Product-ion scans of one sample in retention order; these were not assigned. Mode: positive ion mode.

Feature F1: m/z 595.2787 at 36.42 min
199.2163 : 3 / 227.2036 : 58 / 228.2653 : 7 / 239.2194 : 38 /
255.2198 : 74 / 256.2431 : 4 / 283.2564 : 5 / 309.3701 : 3 /
311.2560 : 2 / 321.9842 : 33 / 370.9569 : 3 / 377.1118 : 3 /
384.8084 : 2 / 408.4126 : 2 / 461.5256 : 2 / 477.5172 : 3 /
481.6944 : 2 / 520.4483 : 2 / 521.4626 : 3 / 534.4856 : 2 /
535.4836 : 7 / 537.4758 : 3 / 538.5582 : 3 / 539.4108 : 14 /
559.5594 : 4 / 563.4484 : 3 / 576.5677 : 18 / 577.6799 : 71 /
578.3383 : 100 / 587.0653 : 5

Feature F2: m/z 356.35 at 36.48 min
156.1489 : 3 / 300.3270 : 50 / 321.3416 : 3 / 326.3856 : 8 /
328.3565 : 17 / 338.3813 : 100 / 339.3616 : 57

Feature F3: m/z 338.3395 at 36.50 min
95.1108 : 2 / 97.1230 : 3 / 111.1507 : 2 / 149.1396 : 3 /
156.1563 : 2 / 163.1454 : 2 / 170.1734 : 3 / 177.1592 : 2 /
184.1950 : 3 / 198.1865 : 3 / 212.2166 : 4 / 226.2286 : 4 /
240.2397 : 5 / 254.2708 : 5 / 268.2922 : 4 / 282.2848 : 4 /
303.3430 : 50 / 321.3153 : 100

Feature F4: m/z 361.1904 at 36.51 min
249.0667 : 22 / 305.1289 : 80 / 361.1913 : 100

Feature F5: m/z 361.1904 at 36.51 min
249.2004 : 3 / 305.1396 : 100 / 306.1508 : 2

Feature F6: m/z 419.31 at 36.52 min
109.1003 : 3 / 123.1168 : 3 / 149.0226 : 100 / 167.0338 : 2 /
306.1316 : 4 / 307.1341 : 5 / 362.1943 : 9 / 363.1972 : 31

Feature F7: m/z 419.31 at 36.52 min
71.0909 : 9 / 85.0936 : 24 / 99.0851 : 3 / 113.1314 : 10 /
127.0788 : 71 / 141.1264 : 10 / 149.0325 : 5 / 261.0727 : 12 /
273.2044 : 2 / 275.0648 : 100 / 279.2002 : 2 / 289.0951 : 13 /
293.1422 : 17 / 307.2259 : 4 / 362.2203 : 6 / 363.1798 : 19 /
401.3140 : 10

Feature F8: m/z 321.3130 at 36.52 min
93.0692 : 4 / 95.0848 : 24 / 97.0641 : 5 / 97.1005 : 25 /
99.0798 : 1 / 107.0849 : 4 / 109.1006 : 22 / 111.0799 : 6 /
111.1162 : 17 / 113.0956 : 2 / 121.1006 : 11 / 123.1163 : 13 /
125.0956 : 4 / 125.1319 : 4 / 127.1113 : 2 / 135.1163 : 14 /
137.1319 : 6 / 139.1109 : 2 / 149.1318 : 11 / 151.1475 : 4 /
153.1266 : 2 / 163.1473 : 6 / 165.1632 : 2 / 167.1422 : 1 /
177.1629 : 4 / 181.1586 : 1 / 191.1788 : 2 / 205.1942 : 2 /
207.2101 : 1 / 219.2100 : 2 / 221.2256 : 2 / 233.2243 : 2 /
247.2409 : 2 / 265.0615 : 2 / 303.3035 : 29 / 321.3134 : 100

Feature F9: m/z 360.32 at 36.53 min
90.9584 : 1 / 154.1250 : 1 / 169.1475 : 1 / 198.9067 : 1 /
249.0663 : 3 / 301.7526 : 1 / 305.1285 : 24 / 312.8741 : 1 /
360.3220 : 100

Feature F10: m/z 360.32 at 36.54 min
249.1239 : 4 / 305.1472 : 100

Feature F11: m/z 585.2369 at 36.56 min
211.1854 : 19 / 339.9630 : 11 / 475.3773 : 3 / 529.3881 : 3 /
566.7466 : 5 / 568.1279 : 100

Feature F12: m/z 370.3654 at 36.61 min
167.2141 : 2 / 296.3064 : 7 / 314.2826 : 26 / 315.1471 : 2 /
317.3536 : 2 / 324.2853 : 4 / 325.2803 : 5 / 328.2479 : 3 /
334.4080 : 3 / 335.3497 : 12 / 340.3297 : 4 / 342.3640 : 4 /
352.3442 : 100 / 353.2993 : 13

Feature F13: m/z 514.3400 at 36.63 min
402.2185 : 17 / 458.2656 : 100 / 459.2770 : 6 / 496.5269 : 3

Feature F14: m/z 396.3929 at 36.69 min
95.1230 : 3 / 109.1074 : 5 / 111.1508 : 7 / 112.0773 : 3 /
125.1515 : 5 / 130.1137 : 4 / 137.1562 : 4 / 151.1301 : 5 /
154.0971 : 9 / 156.1838 : 3 / 191.2413 : 4 / 234.1978 : 3 /
250.2994 : 3 / 267.3001 : 3 / 268.2930 : 4 / 284.2644 : 8 /
298.2101 : 16 / 310.3770 : 5 / 312.3404 : 3 / 323.3436 : 37 /
324.3347 : 3 / 327.3224 : 4 / 338.3464 : 13 / 340.3341 : 9 /
341.3598 : 3 / 350.4292 : 6 / 351.3610 : 5 / 354.3844 : 60 /
355.3890 : 8 / 360.4002 : 15 / 361.4122 : 4 / 364.1905 : 3 /
368.4177 : 18 / 369.4329 : 3 / 378.3387 : 100 / 379.2914 : 20

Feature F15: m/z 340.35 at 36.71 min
185.1827 : 2 / 227.2450 : 2 / 241.2334 : 2 / 242.2391 : 3 /
256.2974 : 3 / 270.3232 : 4 / 284.3109 : 3 / 303.3468 : 4 /
305.3354 : 48 / 312.3597 : 3 / 323.3396 : 100

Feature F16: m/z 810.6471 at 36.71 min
115.8713 : 4 / 133.0850 : 5 / 148.0388 : 4 / 184.0726 : 100 /
207.9982 : 17 / 227.1990 : 7 / 237.7947 : 4 / 338.3365 : 11 /
354.3421 : 5 / 361.1916 : 15 / 417.2542 : 11 / 603.5277 : 6 /
625.5099 : 9 / 625.6857 : 3 / 625.7122 : 3 / 625.9930 : 4 /
670.3192 : 4 / 772.4111 : 4

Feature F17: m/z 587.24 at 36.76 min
211.1422 : 19 / 212.2697 : 4 / 213.2302 : 5 / 339.8749 : 3 /
340.9366 : 6 / 342.0945 : 14 / 477.3219 : 3 / 529.5080 : 4 /
531.3839 : 5 / 568.3365 : 8 / 569.6048 : 59 / 570.2608 : 100 /
578.5824 : 2

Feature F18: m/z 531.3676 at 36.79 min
153.1868 : 5 / 193.1477 : 3 / 237.2325 : 3 / 255.2216 : 4 /
265.3092 : 4 / 307.2967 : 2 / 321.3627 : 3 / 343.4068 : 3 /
345.0251 : 5 / 347.4008 : 3 / 359.2393 : 3 / 375.4581 : 3 /
379.4370 : 2 / 392.6504 : 3 / 419.4048 : 11 / 434.3801 : 2 /
443.3301 : 3 / 452.4908 : 3 / 457.4039 : 13 / 458.7723 : 5 /
459.5236 : 3 / 471.4590 : 14 / 472.3525 : 3 / 473.4024 : 14 /
474.6583 : 13 / 475.3233 : 69 / 485.4464 : 12 / 486.1944 : 11 /
486.8179 : 5 / 489.5055 : 3 / 495.4464 : 10 / 496.4613 : 4 /
501.5764 : 3 / 513.3771 : 100 / 514.0979 : 11 / 514.7169 : 2

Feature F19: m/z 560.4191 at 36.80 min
220.1634 : 6 / 293.2718 : 6 / 376.4328 : 4 / 391.2363 : 4 /
420.1917 : 21 / 432.3138 : 3 / 441.2595 : 4 / 442.3534 : 12 /
444.4585 : 4 / 447.4322 : 8 / 448.3296 : 5 / 473.3078 : 100 /
474.3362 : 6 / 475.4029 : 12 / 476.4256 : 27 / 490.1130 : 4 /
498.4345 : 5 / 500.5596 : 6 / 501.5118 : 5 / 502.4015 : 14 /
503.3193 : 6 / 504.2794 : 11 / 514.7146 : 16 / 515.3981 : 21 /
516.4679 : 5 / 517.5048 : 7 / 518.3586 : 9 / 520.1212 : 7 /
524.5179 : 19 / 525.3996 : 7 / 529.8211 : 6 / 541.5820 : 16 /
542.5047 : 96 / 543.3227 : 27 / 544.5991 : 5 / 551.8716 : 11

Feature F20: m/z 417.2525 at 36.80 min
249.0670 : 2 / 305.1285 : 25 / 361.1909 : 100 / 417.2535 : 11

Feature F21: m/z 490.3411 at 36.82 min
123.0790 : 3 / 364.3940 : 2 / 376.7404 : 2 / 378.3326 : 11 /
415.8383 : 2 / 433.3550 : 23 / 434.2589 : 100 / 434.9400 : 5 /
444.4944 : 3 / 455.3652 : 3 / 472.4189 : 44 / 473.4639 : 29

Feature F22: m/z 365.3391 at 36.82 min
95.0848 : 49 / 97.1005 : 32 / 109.0642 : 14 / 109.1005 : 83 /
111.0799 : 15 / 111.1162 : 24 / 113.0591 : 100 / 121.1006 : 12 /
123.0799 : 29 / 123.1162 : 84 / 127.0747 : 34 / 135.1164 : 11 /
137.0955 : 38 / 137.1319 : 69 / 141.0905 : 28 / 151.1111 : 29 /
151.1475 : 67 / 155.1060 : 43 / 165.1268 : 23 / 165.1630 : 31 /
169.1218 : 22 / 179.1424 : 27 / 179.1787 : 21 / 183.1373 : 21 /
193.1578 : 19 / 193.1943 : 18 / 197.1528 : 18 / 207.1736 : 12 /
211.1684 : 13 / 221.1896 : 16 / 225.1838 : 12 / 239.1994 : 11 /
263.2353 : 11 / 319.3349 : 20 / 347.3293 : 36 / 365.3384 : 61

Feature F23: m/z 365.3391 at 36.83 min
85.1122 : 3 / 99.1155 : 2 / 109.0980 : 7 / 111.0966 : 4 /
113.1470 : 2 / 123.0941 : 10 / 127.0475 : 2 / 137.1214 : 9 /
139.0866 : 2 / 141.0831 : 4 / 151.1235 : 9 / 155.0542 : 5 /
165.1388 : 8 / 169.0878 : 11 / 183.1612 : 12 / 193.1592 : 9 /
197.1378 : 15 / 207.1696 : 9 / 211.1492 : 16 / 221.1750 : 7 /
225.2513 : 23 / 235.1992 : 7 / 239.2119 : 22 / 249.2183 : 7 /
253.2068 : 18 / 263.3190 : 6 / 267.2149 : 19 / 277.2194 : 3 /
281.2469 : 29 / 291.2814 : 12 / 295.2679 : 16 / 309.2210 : 16 /
319.3190 : 28 / 329.3261 : 10 / 347.3578 : 100

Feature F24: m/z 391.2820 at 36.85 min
71.0969 : 16 / 113.1290 : 35 / 149.0189 : 100 / 167.0330 : 19 /
261.0082 : 18 / 279.1420 : 98 / 333.3327 : 3 / 373.3117 : 19

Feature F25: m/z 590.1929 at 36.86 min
95.0849 : 13 / 109.1009 : 11 / 123.1162 : 12 / 133.0848 : 18 /
135.1170 : 9 / 180.1738 : 9 / 191.9936 : 9 / 212.8427 : 8 /
257.0101 : 8 / 363.3358 : 13 / 420.9961 : 10 / 465.4762 : 8 /
475.4179 : 10 / 477.3744 : 14 / 531.4695 : 19 / 565.4344 : 10 /
590.1918 : 100

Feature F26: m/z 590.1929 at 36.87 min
253.0129 : 5 / 418.7094 : 5 / 424.4814 : 5 / 447.3488 : 5 /
449.4482 : 5 / 464.0203 : 4 / 472.5170 : 5 / 476.4380 : 14 /
477.4784 : 15 / 478.3826 : 13 / 489.7816 : 4 / 490.5273 : 8 /
497.4072 : 4 / 501.5322 : 5 / 502.8280 : 5 / 505.4878 : 11 /
515.4359 : 8 / 516.3568 : 5 / 527.3201 : 5 / 529.5878 : 21 /
530.4609 : 22 / 531.5774 : 17 / 532.6373 : 25 / 533.4285 : 9 /
534.3207 : 9 / 543.5867 : 8 / 544.4084 : 10 / 545.3611 : 30 /
546.4763 : 5 / 553.4878 : 5 / 554.5269 : 14 / 555.5183 : 9 /
558.6542 : 17 / 571.5911 : 60 / 572.5315 : 100 / 573.4214 : 91

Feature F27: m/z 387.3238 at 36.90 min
135.0843 : 2 / 173.0900 : 7 / 201.1337 : 100 / 202.1709 : 4 /
219.1120 : 11 / 331.1808 : 6 / 369.3838 : 22 / 370.3746 : 49

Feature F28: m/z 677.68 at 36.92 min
321.3521 : 4 / 322.3745 : 5 / 323.2647 : 3 / 338.3167 : 52 /
339.3486 : 100 / 340.3579 : 51 / 557.5491 : 2 / 565.3425 : 3 /
603.5737 : 3 / 617.6677 : 4 / 618.6551 : 2 / 619.5318 : 5 /
621.4344 : 5 / 622.4515 : 3 / 659.5742 : 17 / 660.6841 : 9 /
661.6019 : 6

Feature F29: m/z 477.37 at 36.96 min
109.1111 : 7 / 123.1257 : 6 / 137.0714 : 4 / 149.1735 : 2 /
191.1786 : 3 / 193.2459 : 5 / 207.2536 : 2 / 209.1309 : 3 /
250.2221 : 3 / 251.1226 : 2 / 293.2890 : 2 / 305.3181 : 3 /
321.3569 : 2 / 335.4067 : 3 / 347.3453 : 2 / 351.3609 : 2 /
364.2884 : 3 / 365.2402 : 3 / 389.4183 : 2 / 403.2401 : 2 /
417.2894 : 4 / 418.3230 : 3 / 419.3827 : 7 / 420.3363 : 12 /
421.2643 : 20 / 431.4259 : 5 / 433.4742 : 3 / 441.4688 : 9 /
447.4064 : 2 / 458.4602 : 4 / 459.4458 : 100 / 460.3975 : 14

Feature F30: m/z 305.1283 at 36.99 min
249.0661 : 100 / 287.3305 : 3

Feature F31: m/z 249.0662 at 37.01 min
83.0541 : 4 / 124.1359 : 3 / 125.1443 : 7 / 127.0871 : 5 /
135.1735 : 7 / 137.1503 : 21 / 139.0417 : 5 / 149.1683 : 14 /
161.1080 : 4 / 171.1119 : 3 / 175.2018 : 7 / 176.2075 : 7 /
191.2422 : 6 / 203.1494 : 14 / 204.1919 : 4 / 205.1598 : 7 /
207.1454 : 6 / 209.0461 : 5 / 221.1460 : 7 / 230.1343 : 5 /
231.1610 : 100 / 232.0765 : 4

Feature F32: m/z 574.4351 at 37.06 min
199.1149 : 5 / 227.2319 : 45 / 228.2395 : 18 / 235.1285 : 5 /
249.2089 : 5 / 255.2249 : 56 / 256.2661 : 18 / 311.2916 : 5 /
363.4275 : 5 / 369.0172 : 4 / 377.3466 : 5 / 399.3485 : 7 /
427.2194 : 6 / 442.7181 : 4 / 448.0832 : 5 / 461.2462 : 11 /
462.4355 : 20 / 473.2674 : 16 / 474.5143 : 4 / 511.3308 : 7 /
514.5408 : 13 / 515.4299 : 14 / 516.3937 : 39 / 517.3909 : 21 /
528.5488 : 6 / 529.4356 : 14 / 530.3865 : 7 / 538.5221 : 6 /
539.5128 : 9 / 542.4279 : 7 / 544.5695 : 5 / 546.5466 : 5 /
555.4564 : 20 / 556.4570 : 100 / 557.3937 : 35 / 565.4949 : 17

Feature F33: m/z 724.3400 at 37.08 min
361.2846 : 15 / 362.3485 : 12 / 364.2433 : 32 / 459.3401 : 9 /
479.3326 : 17 / 505.4381 : 9 / 506.4412 : 9 / 539.2589 : 14 /
563.5373 : 11 / 578.6337 : 10 / 583.5039 : 19 / 587.2884 : 11 /
591.4494 : 9 / 597.5522 : 11 / 598.6103 : 10 / 625.6214 : 10 /
626.4785 : 11 / 630.6086 : 9 / 632.7023 : 9 / 643.5502 : 9 /
647.4858 : 9 / 650.7782 : 13 / 663.1394 : 15 / 664.7721 : 20 /
666.7682 : 9 / 668.4537 : 11 / 678.5958 : 21 / 679.5886 : 17 /
688.3492 : 17 / 689.6490 : 27 / 690.9777 : 15 / 704.6342 : 13 /
705.6149 : 35 / 706.6238 : 100 / 707.5599 : 84 / 716.3421 : 13

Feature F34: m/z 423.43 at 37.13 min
99.1122 : 44 / 123.0658 : 14 / 125.0902 : 6 / 137.1280 : 8 /
139.0867 : 3 / 140.1172 : 33 / 151.1705 : 8 / 153.1715 : 3 /
155.0982 : 28 / 157.1669 : 4 / 165.1914 : 4 / 177.1961 : 3 /
183.1767 : 3 / 185.1819 : 3 / 193.2160 : 5 / 195.2451 : 5 /
237.2079 : 5 / 249.2838 : 3 / 265.2461 : 5 / 279.2515 : 3 /
281.3001 : 3 / 284.3134 : 5 / 293.2979 : 4 / 307.3133 : 3 /
321.3832 : 5 / 335.2358 : 5 / 349.3840 : 6 / 350.3401 : 8 /
363.3441 : 4 / 365.4022 : 4 / 367.2982 : 56 / 377.3829 : 17 /
387.4749 : 11 / 395.2867 : 3 / 405.3881 : 100 / 406.3551 : 10

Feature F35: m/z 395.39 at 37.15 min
95.0697 : 4 / 97.0554 : 4 / 109.1388 : 12 / 123.1390 : 8 /
125.0998 : 5 / 135.0942 : 3 / 137.1195 : 7 / 139.1368 : 3 /
149.1769 : 4 / 151.1855 : 8 / 165.2005 : 6 / 179.2179 : 4 /
191.1619 : 14 / 193.1804 : 5 / 205.2641 : 2 / 233.2212 : 4 /
235.2584 : 3 / 249.1816 : 6 / 251.2845 : 3 / 263.2667 : 2 /
267.2501 : 5 / 284.2484 : 2 / 293.3516 : 4 / 311.3831 : 3 /
321.3190 : 3 / 323.2133 : 4 / 336.3680 : 3 / 337.2878 : 4 /
339.2556 : 8 / 349.4004 : 2 / 351.4054 : 6 / 354.4169 : 5 /
359.4380 : 20 / 367.3246 : 2 / 377.3623 : 100 / 378.3464 : 13

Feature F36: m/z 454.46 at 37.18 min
249.1719 : 2 / 324.3900 : 4 / 391.4237 : 2 / 394.3259 : 6 /
408.4545 : 2 / 409.4172 : 5 / 419.3982 : 7 / 422.4189 : 6 /
436.4124 : 27 / 437.3602 : 100

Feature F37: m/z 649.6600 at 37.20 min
312.2923 : 100 / 312.9721 : 2 / 338.2972 : 56 / 340.1209 : 2 /
589.5616 : 6 / 591.5612 : 2 / 593.2402 : 6 / 631.5582 : 10 /
632.5736 : 4

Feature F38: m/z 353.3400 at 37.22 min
81.1143 : 2 / 109.1418 : 7 / 123.1017 : 8 / 127.1406 : 3 /
137.1809 : 7 / 139.1425 : 3 / 151.1903 : 6 / 163.1883 : 3 /
167.0950 : 8 / 193.2023 : 4 / 213.2668 : 4 / 219.1703 : 3 /
241.1914 : 5 / 251.3182 : 3 / 255.3085 : 3 / 265.2962 : 4 /
269.3341 : 3 / 293.2813 : 2 / 295.3177 : 13 / 297.3379 : 7 /
311.3256 : 4 / 317.3546 : 24 / 335.3814 : 100 / 336.3947 : 9

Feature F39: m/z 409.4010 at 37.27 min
95.0848 : 55 / 97.1005 : 59 / 99.0795 : 10 / 109.1005 : 100 /
111.1162 : 67 / 113.0956 : 7 / 114.0907 : 8 / 121.1004 : 12 /
123.1162 : 93 / 125.0956 : 6 / 125.1318 : 22 / 127.1112 : 12 /
135.1161 : 12 / 137.1319 : 57 / 139.1111 : 9 / 139.1463 : 6 /
141.1263 : 9 / 149.1320 : 20 / 151.1474 : 62 / 154.1217 : 9 /
163.1473 : 14 / 165.1629 : 29 / 177.1628 : 13 / 179.1791 : 10 /
183.1735 : 6 / 191.1785 : 17 / 193.1945 : 13 / 205.1936 : 8 /
225.2211 : 7 / 235.2412 : 6 / 267.2684 : 7 / 284.3293 : 8 /
352.3550 : 14 / 353.2476 : 8 / 373.3813 : 6 / 391.3933 : 18

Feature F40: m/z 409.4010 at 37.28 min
97.1308 : 5 / 109.0952 : 10 / 111.1234 : 8 / 123.0896 : 13 /
127.1607 : 2 / 137.1130 : 7 / 139.0870 : 3 / 151.1190 : 17 /
153.1958 : 4 / 165.1589 : 10 / 179.1991 : 6 / 191.2425 : 5 /
193.1641 : 10 / 205.2013 : 3 / 207.1982 : 6 / 221.1772 : 3 /
233.2739 : 5 / 235.2923 : 2 / 239.1660 : 3 / 247.2573 : 2 /
249.2515 : 4 / 251.2573 : 3 / 267.3290 : 5 / 281.3245 : 3 /
293.3545 : 3 / 321.3945 : 2 / 349.3219 : 4 / 351.4312 : 5 /
352.3506 : 4 / 353.3034 : 4 / 367.3785 : 2 / 373.4134 : 19 /
391.3751 : 100 / 392.3524 : 4 / 409.3957 : 22

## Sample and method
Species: Homo sapiens
Mass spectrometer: LTQ Orbitrap Velos
Material: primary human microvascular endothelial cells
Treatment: icMERS-CoV infection
Extract: MPLEx chloroform phase (lipids)
Method: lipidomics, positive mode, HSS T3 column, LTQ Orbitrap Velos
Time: 48 h
Title: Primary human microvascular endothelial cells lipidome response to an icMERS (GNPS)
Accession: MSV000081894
